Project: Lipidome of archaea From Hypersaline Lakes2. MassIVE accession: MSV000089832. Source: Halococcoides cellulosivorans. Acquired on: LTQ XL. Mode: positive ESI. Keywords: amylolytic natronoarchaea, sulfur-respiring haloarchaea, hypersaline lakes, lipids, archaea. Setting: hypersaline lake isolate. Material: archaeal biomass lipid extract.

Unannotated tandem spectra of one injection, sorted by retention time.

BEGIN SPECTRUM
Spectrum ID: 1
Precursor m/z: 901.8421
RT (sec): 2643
#m/z|Relative intensity
884.668|42
883.680|100
870.658|20
869.632|43
733.635|3
603.538|2
249.096|22
231.176|2
END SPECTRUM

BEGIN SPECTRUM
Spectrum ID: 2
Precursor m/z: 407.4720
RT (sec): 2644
#m/z|Relative intensity
362.436|3
361.397|26
360.365|100
END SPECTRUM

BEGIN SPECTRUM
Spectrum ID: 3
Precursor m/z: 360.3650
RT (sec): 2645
#m/z|Relative intensity
344.121|23
343.207|100
301.089|23
276.956|11
END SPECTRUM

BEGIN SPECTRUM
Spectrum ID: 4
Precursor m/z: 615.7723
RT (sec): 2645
#m/z|Relative intensity
607.711|54
606.968|100
585.359|8
563.763|5
562.933|4
482.104|4
481.094|37
422.027|6
385.331|4
378.048|9
355.775|4
341.358|5
273.823|5
229.786|4
END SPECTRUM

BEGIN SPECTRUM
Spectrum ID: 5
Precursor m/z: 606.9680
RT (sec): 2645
#m/z|Relative intensity
591.348|15
585.247|17
562.945|11
481.005|100
472.482|19
399.843|16
385.330|10
377.785|22
355.745|20
341.381|12
333.958|22
265.312|10
229.876|16
133.096|8
END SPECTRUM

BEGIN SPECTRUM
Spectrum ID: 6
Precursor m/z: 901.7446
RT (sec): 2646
#m/z|Relative intensity
884.704|40
883.658|100
870.732|19
869.662|44
733.684|3
249.154|20
231.089|2
END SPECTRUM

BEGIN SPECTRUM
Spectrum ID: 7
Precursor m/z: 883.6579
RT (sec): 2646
#m/z|Relative intensity
604.406|4
603.550|18
586.437|11
585.426|56
530.311|12
529.251|77
449.530|14
435.493|4
357.287|8
337.315|32
250.158|4
249.140|100
231.041|14
217.073|4
END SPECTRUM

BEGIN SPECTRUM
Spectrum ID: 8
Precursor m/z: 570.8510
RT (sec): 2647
#m/z|Relative intensity
548.996|25
547.615|15
459.035|100
450.504|30
436.927|14
385.788|13
364.014|14
341.790|32
319.756|19
313.387|16
273.803|21
265.247|15
229.750|22
221.133|23
END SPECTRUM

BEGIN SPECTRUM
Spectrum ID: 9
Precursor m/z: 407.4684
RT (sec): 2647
#m/z|Relative intensity
362.366|4
361.413|25
360.383|100
END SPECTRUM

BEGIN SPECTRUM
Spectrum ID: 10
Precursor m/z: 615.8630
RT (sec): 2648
#m/z|Relative intensity
607.733|58
606.978|100
598.765|7
585.280|7
563.219|6
482.061|5
481.053|34
421.768|4
385.347|4
377.998|9
356.000|6
317.756|4
273.788|6
221.224|5
END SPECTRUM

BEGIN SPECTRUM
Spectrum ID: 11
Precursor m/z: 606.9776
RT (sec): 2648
#m/z|Relative intensity
591.411|16
585.278|17
563.061|20
481.015|100
472.550|24
385.245|11
377.922|19
355.721|18
341.299|14
333.867|15
317.691|9
273.706|12
221.271|15
177.087|18
END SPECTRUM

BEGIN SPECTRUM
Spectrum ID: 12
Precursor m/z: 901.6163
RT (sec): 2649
#m/z|Relative intensity
884.710|34
883.643|100
870.760|16
869.708|47
733.667|4
603.637|2
249.085|20
231.107|2
END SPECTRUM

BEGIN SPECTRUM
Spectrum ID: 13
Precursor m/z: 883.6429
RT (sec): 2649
#m/z|Relative intensity
604.306|4
603.431|24
601.503|4
586.534|8
585.451|57
571.595|3
530.464|14
529.280|89
449.528|5
357.274|7
250.125|4
249.035|100
231.038|20
216.959|5
END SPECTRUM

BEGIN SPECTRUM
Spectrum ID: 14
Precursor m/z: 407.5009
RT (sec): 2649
#m/z|Relative intensity
362.447|4
361.360|26
360.298|100
END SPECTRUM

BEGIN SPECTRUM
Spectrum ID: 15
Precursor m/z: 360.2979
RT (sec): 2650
#m/z|Relative intensity
343.163|100
342.291|16
329.964|31
325.043|39
198.163|37
END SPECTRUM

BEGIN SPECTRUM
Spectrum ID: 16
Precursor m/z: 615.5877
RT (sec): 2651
#m/z|Relative intensity
607.647|38
606.957|100
598.552|5
585.283|9
563.771|5
562.950|4
481.150|35
421.798|5
385.289|6
378.040|11
355.806|6
341.323|5
273.812|6
251.793|6
END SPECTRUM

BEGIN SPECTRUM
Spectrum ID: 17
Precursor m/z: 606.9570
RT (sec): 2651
#m/z|Relative intensity
591.468|21
585.192|29
563.117|38
481.651|29
480.886|100
472.381|37
399.919|26
385.330|16
377.698|30
355.972|39
341.324|18
333.756|16
251.864|42
221.193|29
END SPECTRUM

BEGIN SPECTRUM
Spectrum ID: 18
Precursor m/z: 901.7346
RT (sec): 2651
#m/z|Relative intensity
884.735|35
883.715|100
870.747|15
869.716|42
733.683|3
249.105|20
231.140|2
END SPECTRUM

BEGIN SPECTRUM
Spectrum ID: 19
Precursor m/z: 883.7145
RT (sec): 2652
#m/z|Relative intensity
604.544|5
603.508|17
586.528|10
585.456|57
530.359|17
529.293|64
491.499|5
449.546|10
355.280|6
338.354|5
337.317|38
249.172|100
231.115|24
217.081|8
END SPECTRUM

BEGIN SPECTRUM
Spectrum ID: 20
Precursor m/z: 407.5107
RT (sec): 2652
#m/z|Relative intensity
361.384|23
360.406|100
END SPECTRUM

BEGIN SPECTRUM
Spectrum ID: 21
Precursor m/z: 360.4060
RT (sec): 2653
#m/z|Relative intensity
343.200|100
341.955|74
329.969|67
317.138|45
316.327|31
293.905|33
244.051|34
225.150|22
END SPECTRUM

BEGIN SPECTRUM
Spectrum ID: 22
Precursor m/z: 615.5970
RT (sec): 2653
#m/z|Relative intensity
608.186|7
607.179|100
606.210|4
598.791|3
563.672|4
481.552|14
480.866|18
400.011|5
377.815|5
356.091|6
341.298|4
295.783|5
273.775|5
251.780|5
END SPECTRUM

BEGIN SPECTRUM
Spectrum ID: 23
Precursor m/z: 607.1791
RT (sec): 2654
#m/z|Relative intensity
591.412|11
585.254|15
563.706|9
562.881|17
480.954|100
385.320|15
377.809|19
355.721|16
341.253|14
333.856|11
295.798|15
229.811|18
221.278|18
177.202|10
END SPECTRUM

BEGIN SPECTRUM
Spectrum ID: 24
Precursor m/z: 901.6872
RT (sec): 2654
#m/z|Relative intensity
884.664|35
883.673|100
881.674|2
870.688|16
869.726|44
733.720|2
249.090|21
231.122|2
END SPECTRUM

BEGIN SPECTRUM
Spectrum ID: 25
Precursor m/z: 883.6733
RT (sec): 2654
#m/z|Relative intensity
653.777|4
604.625|5
603.453|25
586.344|15
585.416|62
530.443|11
529.391|74
491.312|4
449.408|8
435.407|6
357.393|11
337.400|38
249.016|100
230.989|15
END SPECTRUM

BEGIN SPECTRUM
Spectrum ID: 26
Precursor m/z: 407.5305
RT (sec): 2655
#m/z|Relative intensity
391.437|4
389.207|7
362.393|15
361.428|100
227.107|2
END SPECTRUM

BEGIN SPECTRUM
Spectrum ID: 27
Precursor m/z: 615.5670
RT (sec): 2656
#m/z|Relative intensity
607.692|43
606.986|100
585.338|7
563.247|9
482.073|6
481.089|43
399.978|10
385.315|5
377.991|10
355.792|7
341.260|5
295.721|7
251.757|6
229.820|5
END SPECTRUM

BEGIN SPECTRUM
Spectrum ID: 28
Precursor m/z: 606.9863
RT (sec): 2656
#m/z|Relative intensity
591.382|13
585.028|13
481.018|100
472.348|23
399.750|15
385.257|11
377.984|26
355.769|19
341.373|14
273.732|16
265.198|12
251.735|19
229.746|17
177.213|14
END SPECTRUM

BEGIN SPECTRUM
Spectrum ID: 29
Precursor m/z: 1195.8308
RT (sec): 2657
#m/z|Relative intensity
1151.638|100
1107.831|42
943.554|87
931.615|37
825.590|34
799.874|47
793.411|48
705.447|57
617.445|58
531.161|58
529.411|61
485.394|58
385.293|66
309.364|39
END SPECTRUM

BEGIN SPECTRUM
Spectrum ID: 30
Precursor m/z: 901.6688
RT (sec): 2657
#m/z|Relative intensity
884.660|38
883.698|100
870.794|16
869.696|44
733.648|3
249.147|21
231.127|3
END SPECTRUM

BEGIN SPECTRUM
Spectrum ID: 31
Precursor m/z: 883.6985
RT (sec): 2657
#m/z|Relative intensity
881.801|5
604.555|6
603.462|21
586.551|13
585.488|54
571.399|4
530.355|17
529.401|73
449.461|11
435.505|4
357.377|7
249.004|100
231.127|17
217.065|7
END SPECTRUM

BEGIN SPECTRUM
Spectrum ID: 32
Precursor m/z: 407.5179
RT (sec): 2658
#m/z|Relative intensity
398.771|22
391.381|68
390.160|18
389.073|100
387.842|32
363.379|42
348.333|14
347.223|22
341.111|15
339.416|22
271.107|15
243.182|16
239.148|34
227.019|16
END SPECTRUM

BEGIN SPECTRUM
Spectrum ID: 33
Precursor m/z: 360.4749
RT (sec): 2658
#m/z|Relative intensity
345.378|71
344.273|66
343.115|24
302.192|100
293.137|88
151.132|45
END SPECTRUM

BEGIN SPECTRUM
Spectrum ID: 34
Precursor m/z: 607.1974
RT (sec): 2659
#m/z|Relative intensity
591.512|10
585.222|18
562.997|15
481.103|100
472.299|19
399.887|13
385.349|11
377.906|17
355.743|14
309.338|8
273.814|13
265.249|8
229.792|9
133.054|10
END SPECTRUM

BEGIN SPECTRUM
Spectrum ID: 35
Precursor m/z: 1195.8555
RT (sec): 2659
#m/z|Relative intensity
1151.928|65
1063.238|57
943.683|87
749.719|50
705.279|42
617.430|54
573.435|100
529.399|67
397.277|40
385.386|75
353.323|46
341.351|55
309.363|70
265.194|69
END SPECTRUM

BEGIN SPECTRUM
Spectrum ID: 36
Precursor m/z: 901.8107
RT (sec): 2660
#m/z|Relative intensity
884.621|45
883.619|100
870.693|19
869.657|44
733.751|3
249.048|22
231.113|3
END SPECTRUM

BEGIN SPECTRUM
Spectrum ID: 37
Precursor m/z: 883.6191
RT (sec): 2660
#m/z|Relative intensity
603.388|19
586.449|9
585.448|56
571.498|4
530.457|10
529.345|81
449.480|10
435.383|5
357.412|4
355.321|4
319.393|9
249.096|100
231.021|16
217.012|7
END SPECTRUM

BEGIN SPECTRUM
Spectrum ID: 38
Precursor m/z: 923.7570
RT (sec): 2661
#m/z|Relative intensity
921.803|20
906.806|28
905.790|59
892.689|43
891.667|83
812.855|24
811.752|43
756.750|38
755.711|82
675.727|54
644.552|18
643.466|28
457.441|24
271.044|100
END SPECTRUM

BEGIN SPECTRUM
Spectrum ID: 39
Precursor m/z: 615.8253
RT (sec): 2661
#m/z|Relative intensity
608.201|9
607.146|100
606.147|7
598.617|5
585.736|3
563.270|7
480.878|14
421.869|4
399.798|4
385.328|3
377.785|4
355.975|4
273.872|4
251.817|4
END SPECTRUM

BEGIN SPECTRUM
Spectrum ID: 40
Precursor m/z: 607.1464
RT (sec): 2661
#m/z|Relative intensity
585.038|15
563.329|20
480.979|100
472.457|28
399.978|12
385.427|16
377.898|26
355.965|23
341.224|11
333.672|16
265.244|9
251.799|25
221.256|18
177.166|15
END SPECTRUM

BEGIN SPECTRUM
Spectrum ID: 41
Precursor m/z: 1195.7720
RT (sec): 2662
#m/z|Relative intensity
1151.199|48
1107.740|71
943.715|100
781.794|32
755.732|36
705.534|34
693.196|33
661.513|36
529.642|38
485.252|38
397.349|42
385.359|62
353.375|34
341.360|32
END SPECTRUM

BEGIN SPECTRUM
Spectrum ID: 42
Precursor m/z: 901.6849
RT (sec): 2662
#m/z|Relative intensity
884.723|40
883.570|100
870.657|18
869.663|43
733.595|3
603.654|3
249.108|19
231.020|2
END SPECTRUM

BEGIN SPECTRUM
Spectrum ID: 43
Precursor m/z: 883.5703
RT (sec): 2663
#m/z|Relative intensity
603.552|13
602.878|5
586.450|12
585.472|62
571.427|4
530.414|12
529.352|84
449.384|11
435.430|6
355.180|4
337.408|30
249.098|100
231.098|18
217.168|8
END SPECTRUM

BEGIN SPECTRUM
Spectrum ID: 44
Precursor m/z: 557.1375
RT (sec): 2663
#m/z|Relative intensity
534.880|13
513.197|17
458.828|100
450.333|17
371.925|16
349.719|17
329.334|14
327.807|28
305.913|13
273.714|19
251.813|19
229.804|21
221.219|22
133.136|11
END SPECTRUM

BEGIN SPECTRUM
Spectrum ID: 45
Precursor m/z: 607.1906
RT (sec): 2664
#m/z|Relative intensity
585.318|21
563.234|13
481.067|100
399.732|9
385.375|10
378.039|20
355.798|19
333.778|9
273.839|10
243.249|15
229.797|16
221.187|17
177.157|10
133.163|11
END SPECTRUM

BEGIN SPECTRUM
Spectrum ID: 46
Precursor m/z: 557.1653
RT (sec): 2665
#m/z|Relative intensity
535.111|18
513.177|15
458.971|100
450.477|35
349.758|18
329.201|15
327.949|30
305.878|19
273.748|18
265.298|13
251.769|15
229.798|14
221.274|18
133.147|12
END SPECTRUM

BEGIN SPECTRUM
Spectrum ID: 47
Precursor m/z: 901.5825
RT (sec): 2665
#m/z|Relative intensity
884.641|39
883.585|100
882.181|2
870.727|17
869.605|44
733.591|3
603.704|2
249.015|20
231.105|2
END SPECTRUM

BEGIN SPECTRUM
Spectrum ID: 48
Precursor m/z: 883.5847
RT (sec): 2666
#m/z|Relative intensity
604.460|5
603.439|18
586.395|15
585.471|56
530.411|8
529.257|88
449.546|12
435.395|5
357.404|7
339.287|5
337.411|25
249.085|100
231.103|11
217.051|9
END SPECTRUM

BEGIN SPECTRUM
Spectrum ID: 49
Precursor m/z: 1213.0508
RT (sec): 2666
#m/z|Relative intensity
1196.828|58
1195.902|100
1194.994|12
1193.809|19
573.461|4
529.351|5
485.411|5
441.456|5
397.314|4
385.372|4
353.223|6
341.261|5
309.305|5
265.209|6
END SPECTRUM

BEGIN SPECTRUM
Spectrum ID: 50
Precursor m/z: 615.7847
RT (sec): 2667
#m/z|Relative intensity
608.284|7
607.131|100
606.070|16
585.340|4
563.121|5
481.102|26
399.760|4
377.761|6
356.017|5
341.317|4
295.795|4
273.795|4
229.807|4
221.251|4
END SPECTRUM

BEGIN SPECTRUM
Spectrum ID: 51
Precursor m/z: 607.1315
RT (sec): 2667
#m/z|Relative intensity
584.990|14
563.243|18
481.035|100
472.354|22
385.345|15
377.822|15
355.934|26
333.944|11
309.134|10
295.683|11
251.875|25
221.204|24
177.219|16
133.167|11
END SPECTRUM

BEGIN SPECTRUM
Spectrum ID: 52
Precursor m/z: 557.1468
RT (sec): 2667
#m/z|Relative intensity
534.909|14
512.995|17
459.008|100
450.484|42
371.701|12
349.992|20
329.238|11
327.707|23
305.690|13
295.738|10
285.180|11
251.799|21
221.157|18
177.201|14
END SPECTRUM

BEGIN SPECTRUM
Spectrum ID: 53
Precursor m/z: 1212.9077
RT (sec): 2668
#m/z|Relative intensity
1196.811|59
1195.842|100
1195.060|28
1193.851|27
943.618|6
749.399|5
573.422|6
485.497|6
441.355|6
397.195|6
385.374|6
353.254|6
341.285|5
309.317|6
END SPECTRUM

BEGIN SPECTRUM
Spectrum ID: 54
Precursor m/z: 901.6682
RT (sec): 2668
#m/z|Relative intensity
884.693|37
883.661|100
870.761|17
869.711|41
733.660|3
249.151|20
231.020|2
END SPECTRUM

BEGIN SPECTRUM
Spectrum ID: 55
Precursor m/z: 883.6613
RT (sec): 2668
#m/z|Relative intensity
653.478|3
603.511|17
602.908|3
586.507|6
585.415|58
571.449|5
530.465|10
529.356|71
357.438|6
337.378|40
249.147|100
231.148|15
217.076|4
193.006|3
END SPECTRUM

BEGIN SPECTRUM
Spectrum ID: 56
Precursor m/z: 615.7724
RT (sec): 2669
#m/z|Relative intensity
608.057|6
607.195|100
606.171|27
562.937|4
480.890|19
472.488|4
421.779|4
400.044|7
377.826|5
355.783|4
295.740|4
273.808|5
251.924|4
221.213|4
END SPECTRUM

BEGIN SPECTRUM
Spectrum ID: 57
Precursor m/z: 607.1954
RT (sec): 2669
#m/z|Relative intensity
591.345|17
585.008|12
563.108|16
481.526|28
480.828|100
472.436|25
400.028|14
377.913|23
356.052|22
295.801|16
273.705|12
251.836|21
243.259|15
221.142|18
END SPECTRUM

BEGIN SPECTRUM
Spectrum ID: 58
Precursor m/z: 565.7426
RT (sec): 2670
#m/z|Relative intensity
557.615|51
556.919|100
548.463|4
547.560|4
535.145|3
460.018|4
459.078|19
394.095|3
350.042|5
328.755|4
327.719|4
309.365|4
295.770|5
251.780|4
END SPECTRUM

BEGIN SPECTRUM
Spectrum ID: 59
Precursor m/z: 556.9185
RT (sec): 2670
#m/z|Relative intensity
535.149|19
513.053|18
459.478|48
458.827|100
450.402|42
349.743|24
329.280|17
327.878|41
273.772|23
251.803|28
229.746|26
221.257|26
177.220|21
133.133|19
END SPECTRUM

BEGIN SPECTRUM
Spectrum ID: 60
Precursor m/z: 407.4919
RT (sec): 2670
#m/z|Relative intensity
361.415|24
360.445|100
END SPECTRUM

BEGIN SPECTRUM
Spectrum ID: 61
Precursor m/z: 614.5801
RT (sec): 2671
#m/z|Relative intensity
607.577|17
606.870|84
605.952|45
598.706|14
585.218|20
481.060|100
421.872|12
399.780|12
378.005|18
355.715|14
273.802|16
251.752|17
229.860|12
221.208|12
END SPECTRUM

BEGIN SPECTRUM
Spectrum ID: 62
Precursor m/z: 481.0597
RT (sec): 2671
#m/z|Relative intensity
473.071|40
472.415|100
458.955|21
450.533|9
436.962|12
309.359|10
295.763|15
273.916|15
265.136|10
251.821|17
243.303|8
229.832|29
221.206|16
177.162|14
END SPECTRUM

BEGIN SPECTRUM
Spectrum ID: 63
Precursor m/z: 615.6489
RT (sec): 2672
#m/z|Relative intensity
607.726|32
607.046|100
606.169|63
585.290|8
562.756|6
482.093|5
481.143|45
400.099|7
378.019|9
356.089|7
341.294|5
295.735|8
251.871|6
229.782|6
END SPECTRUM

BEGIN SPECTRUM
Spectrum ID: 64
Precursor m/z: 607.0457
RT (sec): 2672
#m/z|Relative intensity
584.933|11
562.886|14
562.239|6
481.019|100
472.577|16
400.160|7
377.710|10
376.764|7
356.075|14
295.715|11
265.234|9
221.188|23
207.818|8
177.210|9
END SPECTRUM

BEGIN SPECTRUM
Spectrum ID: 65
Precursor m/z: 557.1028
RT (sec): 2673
#m/z|Relative intensity
513.181|17
458.962|100
450.449|36
371.952|21
349.889|23
329.320|15
327.738|32
305.914|19
285.330|15
273.756|22
251.817|26
229.754|19
221.231|22
133.098|15
END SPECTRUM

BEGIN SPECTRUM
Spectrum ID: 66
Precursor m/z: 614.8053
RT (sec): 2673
#m/z|Relative intensity
607.588|18
606.885|100
606.006|63
598.672|11
585.236|12
563.228|14
481.065|82
399.704|11
385.332|10
377.877|13
355.864|13
317.739|10
295.769|13
273.824|16
END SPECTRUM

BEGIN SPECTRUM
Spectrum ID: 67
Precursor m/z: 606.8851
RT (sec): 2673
#m/z|Relative intensity
585.000|12
584.304|12
562.299|14
480.978|100
472.360|28
399.722|10
377.940|13
377.009|11
355.686|10
332.912|10
295.711|11
251.807|17
221.228|18
177.156|14
END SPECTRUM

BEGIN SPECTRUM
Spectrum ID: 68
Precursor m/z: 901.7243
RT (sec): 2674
#m/z|Relative intensity
884.701|40
883.666|100
870.693|19
869.701|41
733.620|3
249.059|21
231.082|3
END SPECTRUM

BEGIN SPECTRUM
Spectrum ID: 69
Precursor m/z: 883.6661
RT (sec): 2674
#m/z|Relative intensity
603.488|23
586.564|15
585.522|70
530.505|11
529.282|95
449.484|10
435.421|6
357.326|11
339.394|7
337.363|44
319.378|5
249.116|100
231.090|14
216.898|6
END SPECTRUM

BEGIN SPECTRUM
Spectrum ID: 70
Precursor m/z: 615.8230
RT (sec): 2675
#m/z|Relative intensity
607.264|100
606.251|80
598.740|4
585.715|4
563.269|6
482.110|6
481.095|35
421.965|5
400.018|4
377.839|4
356.064|6
295.701|4
273.855|4
251.866|5
END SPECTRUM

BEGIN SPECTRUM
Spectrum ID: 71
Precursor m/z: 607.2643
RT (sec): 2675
#m/z|Relative intensity
584.954|12
561.786|13
481.513|50
480.805|100
473.146|14
472.311|26
400.033|12
356.065|15
354.875|16
295.780|22
251.801|31
221.177|20
207.887|14
133.153|12
END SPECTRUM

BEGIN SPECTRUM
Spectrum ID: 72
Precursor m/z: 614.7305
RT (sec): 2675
#m/z|Relative intensity
607.173|53
606.169|100
598.709|7
597.829|8
563.310|10
562.290|7
480.843|52
399.869|7
377.725|11
356.022|6
295.700|7
221.186|7
177.126|6
133.162|6
END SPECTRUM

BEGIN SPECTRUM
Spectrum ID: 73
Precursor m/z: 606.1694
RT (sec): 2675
#m/z|Relative intensity
591.450|10
585.030|10
563.066|11
562.063|8
481.004|100
473.050|10
472.310|16
383.376|8
376.934|11
265.149|7
251.746|16
221.117|18
207.793|10
177.219|10
END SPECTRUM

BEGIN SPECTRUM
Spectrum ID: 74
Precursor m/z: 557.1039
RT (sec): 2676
#m/z|Relative intensity
535.167|28
512.877|16
459.488|58
458.779|100
450.216|33
371.882|27
349.669|42
329.292|20
327.886|48
305.911|26
251.838|24
221.142|21
177.165|26
133.159|23
END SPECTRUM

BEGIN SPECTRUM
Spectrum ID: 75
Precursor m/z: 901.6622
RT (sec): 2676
#m/z|Relative intensity
884.637|42
883.667|100
881.725|2
870.677|18
869.737|42
733.810|3
249.068|20
231.095|3
END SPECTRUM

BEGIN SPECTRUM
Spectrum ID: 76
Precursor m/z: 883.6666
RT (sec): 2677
#m/z|Relative intensity
603.374|26
586.501|17
585.426|53
530.314|11
529.318|71
449.372|7
435.446|5
357.340|10
337.349|31
319.370|10
249.129|100
231.110|16
217.170|7
197.178|5
END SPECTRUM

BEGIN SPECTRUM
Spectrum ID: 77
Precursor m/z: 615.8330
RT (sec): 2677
#m/z|Relative intensity
607.242|83
606.230|100
598.861|4
597.667|4
585.084|5
563.244|4
482.113|4
481.098|31
400.063|4
377.792|4
356.004|4
295.732|4
273.801|5
251.907|6
END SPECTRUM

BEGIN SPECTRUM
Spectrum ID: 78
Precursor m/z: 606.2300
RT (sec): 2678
#m/z|Relative intensity
584.771|8
563.160|7
562.020|9
481.035|100
473.018|10
472.352|18
377.000|8
355.046|9
295.717|9
273.813|11
229.801|15
221.196|12
199.162|8
177.212|10
END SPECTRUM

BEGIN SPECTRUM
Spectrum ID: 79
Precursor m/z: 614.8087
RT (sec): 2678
#m/z|Relative intensity
607.160|44
606.178|100
598.238|7
585.232|8
482.038|5
481.075|59
472.301|7
399.996|5
377.735|9
355.979|8
295.747|8
273.799|10
251.830|9
177.217|5
END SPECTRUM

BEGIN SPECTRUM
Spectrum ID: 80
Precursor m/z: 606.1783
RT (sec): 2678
#m/z|Relative intensity
584.090|20
562.176|12
481.508|41
480.874|100
472.179|26
420.972|10
376.896|26
339.327|12
295.729|15
265.113|13
251.715|26
221.100|24
199.222|11
177.127|19
END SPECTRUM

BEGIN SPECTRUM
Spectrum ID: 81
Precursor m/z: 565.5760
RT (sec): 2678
#m/z|Relative intensity
557.669|36
557.005|100
549.143|3
548.320|4
547.509|3
535.216|4
513.170|4
459.961|4
459.091|17
393.929|4
372.451|3
350.002|6
309.349|4
251.832|3
END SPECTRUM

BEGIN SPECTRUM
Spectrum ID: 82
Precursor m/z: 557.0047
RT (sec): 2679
#m/z|Relative intensity
535.159|14
512.941|17
459.024|100
371.708|11
349.859|24
329.186|16
327.823|29
305.745|11
295.790|11
285.239|11
251.750|15
243.290|12
221.226|26
177.225|11
END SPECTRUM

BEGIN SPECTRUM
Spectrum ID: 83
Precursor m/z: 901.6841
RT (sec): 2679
#m/z|Relative intensity
884.688|43
883.553|100
881.653|2
870.641|19
869.607|44
733.586|2
603.621|3
249.030|21
231.088|3
END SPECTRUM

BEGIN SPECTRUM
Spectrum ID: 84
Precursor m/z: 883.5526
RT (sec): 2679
#m/z|Relative intensity
851.609|4
654.759|4
603.373|13
586.411|10
585.466|47
571.409|3
530.483|6
529.263|66
449.518|11
357.277|6
337.355|33
249.093|100
231.094|19
217.076|9
END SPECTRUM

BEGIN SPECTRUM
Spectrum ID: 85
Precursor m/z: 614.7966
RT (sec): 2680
#m/z|Relative intensity
607.129|29
606.136|100
584.161|4
563.256|6
562.255|6
481.579|19
480.873|36
472.241|5
399.665|5
377.112|7
355.971|7
251.814|8
221.163|4
177.090|4
END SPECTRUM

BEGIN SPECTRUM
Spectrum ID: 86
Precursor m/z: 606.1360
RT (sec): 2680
#m/z|Relative intensity
584.132|7
563.025|9
562.098|14
480.981|100
383.338|6
376.754|8
354.903|10
309.280|8
295.783|11
265.264|6
251.815|12
243.256|6
221.106|14
177.082|8
END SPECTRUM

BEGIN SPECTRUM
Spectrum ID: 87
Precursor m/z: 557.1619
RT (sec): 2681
#m/z|Relative intensity
535.091|22
513.021|25
459.507|48
458.804|100
450.348|38
349.805|23
329.301|21
327.873|49
305.883|18
273.723|21
265.264|14
229.789|35
221.259|27
133.154|19
END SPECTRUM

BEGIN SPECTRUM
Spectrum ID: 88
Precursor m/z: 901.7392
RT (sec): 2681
#m/z|Relative intensity
884.687|42
883.626|100
870.780|18
869.664|44
733.595|3
249.124|21
230.998|2
END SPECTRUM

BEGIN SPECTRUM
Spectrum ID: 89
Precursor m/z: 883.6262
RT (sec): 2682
#m/z|Relative intensity
653.710|7
604.397|4
603.476|18
586.446|13
585.492|63
571.398|5
530.511|14
529.425|66
449.433|10
435.457|4
357.413|10
249.031|100
231.006|12
217.068|5
END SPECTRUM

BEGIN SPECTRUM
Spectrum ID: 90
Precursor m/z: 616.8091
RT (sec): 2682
#m/z|Relative intensity
607.689|20
607.023|34
606.247|100
481.092|13
273.707|2
END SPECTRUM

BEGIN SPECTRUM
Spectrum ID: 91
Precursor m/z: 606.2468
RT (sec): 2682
#m/z|Relative intensity
584.175|13
562.083|14
481.535|38
480.913|100
472.290|17
398.946|9
376.920|14
354.712|11
339.309|12
273.800|18
229.784|16
221.278|19
177.114|14
133.064|10
END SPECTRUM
